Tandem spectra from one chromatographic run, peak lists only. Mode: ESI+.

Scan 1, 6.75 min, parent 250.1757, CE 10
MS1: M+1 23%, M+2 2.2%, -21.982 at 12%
(82.9892, 1.00)
(250.1750, 0.93)
(77.1008, 0.81)
(177.9287, 0.61)
(149.9055, 0.58)
(190.9130, 0.40)
(186.1014, 0.39)
(150.9141, 0.35)
(120.9999, 0.33)
(236.8860, 0.33)
(79.0910, 0.32)
(71.9112, 0.28)
(130.9548, 0.28)
(182.9419, 0.28)
(191.9309, 0.28)
(57.0606, 0.26)
(74.0692, 0.26)
(167.9149, 0.26)
(192.0910, 0.26)
(120.8717, 0.25)
(215.1111, 0.25)
(220.8009, 0.25)

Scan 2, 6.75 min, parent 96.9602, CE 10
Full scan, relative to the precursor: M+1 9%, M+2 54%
(64.3738, 1.00)
(85.6031, 1.00)
(82.9044, 0.93)
(87.4615, 0.93)

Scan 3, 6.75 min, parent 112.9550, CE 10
(56.5215, 1.00)
(69.0162, 0.94)
(62.5254, 0.88)
(69.1555, 0.88)

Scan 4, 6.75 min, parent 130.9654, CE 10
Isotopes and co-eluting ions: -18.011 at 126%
(75.9956, 1.00)
(90.9393, 0.22)
(105.0601, 0.15)
(51.9028, 0.14)

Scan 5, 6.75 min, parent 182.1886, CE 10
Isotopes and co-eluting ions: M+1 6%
(96.9711, 1.00)
(182.1887, 0.77)
(141.0466, 0.70)
(63.0137, 0.59)
(88.0471, 0.59)
(100.9544, 0.59)
(97.9688, 0.56)

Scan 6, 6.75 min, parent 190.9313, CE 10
(137.0948, 1.00)
(139.9576, 0.87)
(94.9188, 0.79)
(119.0489, 0.79)
(114.1011, 0.74)
(170.1928, 0.74)

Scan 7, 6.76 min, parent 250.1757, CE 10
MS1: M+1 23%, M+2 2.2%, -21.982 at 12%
(117.9642, 1.00)
(150.9047, 0.05)
(118.0092, 0.04)
(250.1783, 0.03)
(149.9021, 0.03)
(150.9129, 0.02)
(190.9312, 0.02)
(168.9477, 0.02)
(190.9766, 0.02)
(233.1516, 0.02)

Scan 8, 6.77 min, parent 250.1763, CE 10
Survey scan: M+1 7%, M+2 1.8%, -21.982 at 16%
(183.8418, 1.00)
(149.9026, 0.85)
(162.1029, 0.32)
(191.9354, 0.27)
(147.0379, 0.26)
(148.9235, 0.26)
(234.8113, 0.24)
(210.9725, 0.23)
(202.0413, 0.22)
(94.9418, 0.20)
(136.9269, 0.20)
(151.9008, 0.20)
(70.8946, 0.19)
(100.1030, 0.19)
(134.1413, 0.19)
(209.9547, 0.19)

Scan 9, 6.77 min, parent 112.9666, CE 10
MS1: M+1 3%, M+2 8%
(73.2165, 1.00)
(68.1358, 0.97)
(80.6957, 0.69)
(56.1016, 0.66)
(65.8033, 0.52)
(68.2955, 0.52)
(96.9598, 0.48)

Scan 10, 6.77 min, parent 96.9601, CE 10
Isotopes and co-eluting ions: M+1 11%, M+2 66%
(58.3679, 1.00)
(75.7298, 0.88)
(94.7687, 0.82)

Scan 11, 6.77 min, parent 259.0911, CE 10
(259.0908, 1.00)
(169.9232, 0.65)
(228.8719, 0.22)
(127.9919, 0.21)
(128.9617, 0.21)
(128.9765, 0.21)

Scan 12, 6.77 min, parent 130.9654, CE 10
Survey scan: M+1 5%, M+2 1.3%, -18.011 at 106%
(89.9397, 1.00)
(124.9644, 0.68)
(73.9663, 0.30)
(65.0512, 0.25)
(111.9570, 0.25)
(120.9019, 0.25)

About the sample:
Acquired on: Waters SYNAPT G2-S
